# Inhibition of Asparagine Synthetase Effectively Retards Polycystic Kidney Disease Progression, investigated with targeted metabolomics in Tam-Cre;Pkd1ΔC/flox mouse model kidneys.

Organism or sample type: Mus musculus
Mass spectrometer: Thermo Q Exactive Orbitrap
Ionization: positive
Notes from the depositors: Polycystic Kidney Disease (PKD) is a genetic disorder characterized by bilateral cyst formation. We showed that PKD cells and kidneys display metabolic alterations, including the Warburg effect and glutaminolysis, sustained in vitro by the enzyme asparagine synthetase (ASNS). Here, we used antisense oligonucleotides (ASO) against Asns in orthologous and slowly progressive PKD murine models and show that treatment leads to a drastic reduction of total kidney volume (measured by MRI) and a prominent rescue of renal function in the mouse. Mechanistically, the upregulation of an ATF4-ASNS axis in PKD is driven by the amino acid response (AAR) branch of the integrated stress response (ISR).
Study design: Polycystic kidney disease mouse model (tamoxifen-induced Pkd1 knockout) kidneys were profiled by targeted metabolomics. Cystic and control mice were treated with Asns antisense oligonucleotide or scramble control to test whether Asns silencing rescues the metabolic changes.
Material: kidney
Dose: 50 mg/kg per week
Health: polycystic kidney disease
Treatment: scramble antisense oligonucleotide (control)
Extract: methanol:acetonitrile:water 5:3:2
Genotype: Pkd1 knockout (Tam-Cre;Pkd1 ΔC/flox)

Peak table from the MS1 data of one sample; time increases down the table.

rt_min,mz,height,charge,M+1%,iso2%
0.02,154.990,1.2e6,-,-,-
0.02,97.515,9.5e5,-,-,-
0.02,87.004,6.5e5,-,-,-
0.02,131.974,6.3e5,-,-,-
0.02,77.999,6.2e5,-,-,-
0.02,88.509,4.5e5,-,-,-
0.02,139.963,2.1e5,-,-,-
0.02,287.889,2.1e5,-,-,-
0.02,105.520,1.8e5,-,-,-
0.02,305.899,6.4e4,-,-,-
0.02,119.029,5.9e4,-,-,-
0.03,98.014,4.3e5,-,-,-
0.03,138.480,1.6e5,-,-,-
0.04,158.003,5.1e5,-,-,-
0.04,143.959,1.3e5,-,-,-
0.05,89.008,2.4e5,-,-,-
0.05,140.962,1.1e5,-,-,-
0.05,181.988,9.1e4,-,-,-
0.05,154.990,1.1e6,1,3,-
0.05,131.974,6.3e5,-,-,-
0.05,118.528,6.1e5,-,-,-
0.05,172.956,4.2e5,-,-,-
0.05,109.023,2.3e5,-,-,-
0.05,167.999,2.0e5,-,-,-
0.05,111.969,1.5e5,-,-,-
0.05,101.012,7.2e4,-,-,-
0.05,241.884,7.0e4,-,-,-
0.06,159.969,1.3e6,-,-,-
0.06,180.990,1.9e5,-,-,-
0.06,112.967,9.5e4,-,-,-
0.06,259.894,7.2e4,-,-,-
0.06,97.515,9.1e5,1,3,-
0.06,109.522,1.0e5,-,-,-
0.06,113.528,1.0e5,-,-,-
0.07,68.993,2.3e5,-,-,-
0.07,282.910,1.2e5,1,18,-
0.07,99.014,1.0e6,-,-,-
0.07,87.004,7.0e5,-,-,-
0.07,77.999,5.3e5,-,-,-
0.08,112.528,5.1e5,-,-,-
0.08,113.017,9.9e4,-,-,-
0.08,105.016,9.0e4,-,-,-
0.11,115.964,2.2e5,-,-,-
0.12,112.520,7.8e4,-,-,-
0.15,159.969,7.0e5,-,-,-
0.15,184.986,5.3e5,-,-,-
0.15,101.012,7.7e4,-,-,-
0.16,143.959,9.3e4,-,-,-
0.17,101.012,7.0e4,-,-,-
0.21,158.961,1.5e6,-,-,-
0.22,110.020,1.6e6,-,-,-
0.22,111.020,1.5e6,-,-,-
0.22,99.014,4.3e5,-,-,-
0.27,112.520,6.1e4,-,-,-
0.28,99.014,3.8e5,-,-,-
0.30,110.522,1.2e5,-,-,-
0.31,110.020,1.3e6,-,-,-
0.31,112.520,6.5e4,-,-,-
0.32,74.096,6.3e5,-,-,-
0.32,101.012,5.9e4,-,-,-
0.32,99.014,3.5e5,-,-,-
0.34,110.020,1.3e6,-,-,-
0.34,90.526,1.1e6,-,-,-
0.35,111.020,1.3e6,-,-,-
0.39,99.014,3.7e5,-,-,-
0.40,99.014,3.0e5,-,-,-
0.43,99.014,3.6e5,-,-,-
0.44,110.020,1.2e6,-,-,-
0.47,111.020,1.2e6,-,-,-
0.47,101.012,7.1e4,-,-,-
0.48,99.014,3.4e5,-,-,-
0.51,99.014,3.1e5,-,-,-
0.53,111.020,1.2e6,-,-,-
0.53,171.993,3.7e5,-,-,-
0.54,100.014,1.1e5,-,-,-
0.54,176.972,5.6e5,-,-,-
0.54,236.939,1.5e5,-,-,-
0.54,254.949,7.2e4,-,-,-
0.55,182.985,1.0e6,-,-,-
0.55,199.988,3.2e5,-,-,-
0.55,159.965,8.5e4,-,-,-
0.56,149.956,1.8e5,-,-,-
0.56,275.889,1.1e5,-,-,-
0.56,110.522,1.0e5,-,-,-
0.56,292.376,8.3e4,-,-,-
0.57,186.956,9.8e5,-,-,-
0.57,148.977,2.9e5,-,-,-
0.57,130.967,2.5e5,-,-,-
0.57,94.045,8.8e5,-,-,-
0.57,94.545,9.4e4,-,-,-
0.57,111.020,1.2e6,-,-,-
0.58,83.038,1.2e6,-,-,-
0.58,91.006,2.8e5,-,-,-
0.58,266.884,6.9e4,-,-,-
0.58,74.032,3.9e5,-,-,-
0.58,168.444,2.3e5,3,26,-
0.58,227.944,6.5e4,-,-,-
0.59,114.972,1.9e5,-,-,-
0.59,204.967,1.2e5,-,-,-
0.59,149.597,3.0e5,-,-,-
0.59,303.884,2.0e5,-,-,-
0.59,156.966,1.6e5,-,-,-
0.59,250.960,1.3e5,-,-,-
0.59,139.098,9.2e4,-,-,-
0.59,252.163,8.5e4,-,-,-
0.59,251.160,8.2e4,-,-,-
0.59,228.614,7.9e4,-,-,-
0.59,126.595,7.4e4,-,-,-
0.59,408.689,6.0e4,-,-,-
0.60,111.020,1.0e6,-,-,-
0.60,123.040,6.8e5,1,5,13
0.60,91.542,2.1e5,-,-,-
0.60,215.103,1.9e5,-,-,-
0.60,272.942,1.1e5,-,-,-
0.60,244.947,1.0e5,-,-,-
0.60,103.552,9.6e4,-,-,-
0.60,109.579,6.9e4,-,-,-
0.60,184.961,6.7e4,-,-,-
0.60,71.029,1.4e6,-,-,-
0.60,112.087,1.1e6,1,6,-
0.60,114.061,9.8e5,-,-,-
0.60,83.039,9.2e5,-,-,-
0.60,81.521,8.6e5,-,-,-
0.60,298.097,7.3e5,-,-,-
0.60,95.044,7.2e5,-,-,-
0.60,102.553,7.2e5,-,-,-
0.60,110.009,6.6e5,1,12,13
0.60,96.553,6.3e5,-,-,-
0.60,94.546,5.5e5,-,-,-
0.60,74.531,4.9e5,-,-,-
0.60,102.034,4.7e5,-,-,-
0.60,79.018,4.4e5,-,-,-
0.60,152.036,4.2e5,1,7,-
0.60,74.032,4.1e5,-,-,-
0.60,94.547,3.8e5,-,-,-
0.60,70.013,3.7e5,-,-,-
0.60,163.084,3.2e5,-,-,-
0.60,198.087,2.6e5,-,-,-
0.60,89.545,2.2e5,-,-,-
0.60,100.025,2.1e5,-,-,-
0.60,325.161,2.0e5,-,-,-
0.60,169.046,1.8e5,-,-,-
0.60,167.013,1.7e5,-,-,-
0.60,204.585,1.5e5,-,-,-
0.60,314.104,1.4e5,-,-,-
0.60,141.051,1.3e5,-,-,-
0.60,92.040,1.3e5,-,-,-
0.60,71.529,1.3e5,-,-,-
0.60,84.038,1.3e5,-,-,-
0.60,257.124,1.1e5,-,-,-
0.60,110.542,1.1e5,-,-,-
0.60,82.014,9.8e4,-,-,-
0.60,124.041,9.4e4,-,-,-
0.60,103.053,9.3e4,-,-,-
0.60,104.542,7.7e4,-,-,-
0.60,168.051,7.3e4,-,-,-
0.60,97.552,6.7e4,-,-,-
0.60,103.055,6.3e4,-,-,-
0.60,97.053,6.2e4,-,-,-
0.60,85.045,5.9e4,-,-,-
0.60,129.139,5.9e4,-,-,-
0.60,133.060,5.9e4,-,-,-
0.61,156.077,1.6e6,1,5,-
0.61,128.019,1.3e6,1,13,12
0.61,126.103,1.2e6,1,6,-
0.61,175.119,1.2e6,1,9,-
0.61,212.103,1.2e6,1,11,-
0.61,170.092,8.7e5,1,7,-
0.61,146.165,8.5e5,1,7,-
0.61,123.594,7.8e5,-,-,-
0.61,241.130,5.6e5,1,13,-
0.61,309.166,5.5e5,1,15,-
0.61,125.986,4.3e5,-,-,-
0.61,130.086,3.7e5,-,-,-
0.61,121.570,2.8e5,-,-,-
0.61,99.531,2.2e5,-,-,-
0.61,229.155,2.0e5,-,-,-
0.61,163.108,2.0e5,-,-,-
0.61,133.097,2.0e5,-,-,-
0.61,158.003,1.9e5,-,-,-
0.61,242.000,1.7e5,-,-,-
0.61,74.033,1.7e5,-,-,-
0.61,143.997,1.4e5,-,-,-
0.61,200.076,1.4e5,-,-,-
0.61,265.016,1.3e5,-,-,-
0.61,72.028,1.2e5,-,-,-
0.61,146.081,1.1e5,-,-,-
0.61,88.023,8.5e4,-,-,-
0.61,168.113,8.2e4,-,-,-
0.61,285.156,7.9e4,-,-,-
0.61,72.081,2.0e5,-,-,-
0.61,174.118,1.9e5,-,-,-
0.61,89.107,1.6e5,-,-,-
0.61,161.128,1.1e5,-,-,-
0.61,110.071,1.0e5,-,-,-
0.61,203.223,9.9e4,-,-,-
0.62,272.944,9.1e5,-,-,-
0.62,204.957,6.3e5,-,-,-
0.62,340.932,4.9e5,-,-,-
0.62,288.918,4.7e5,-,-,-
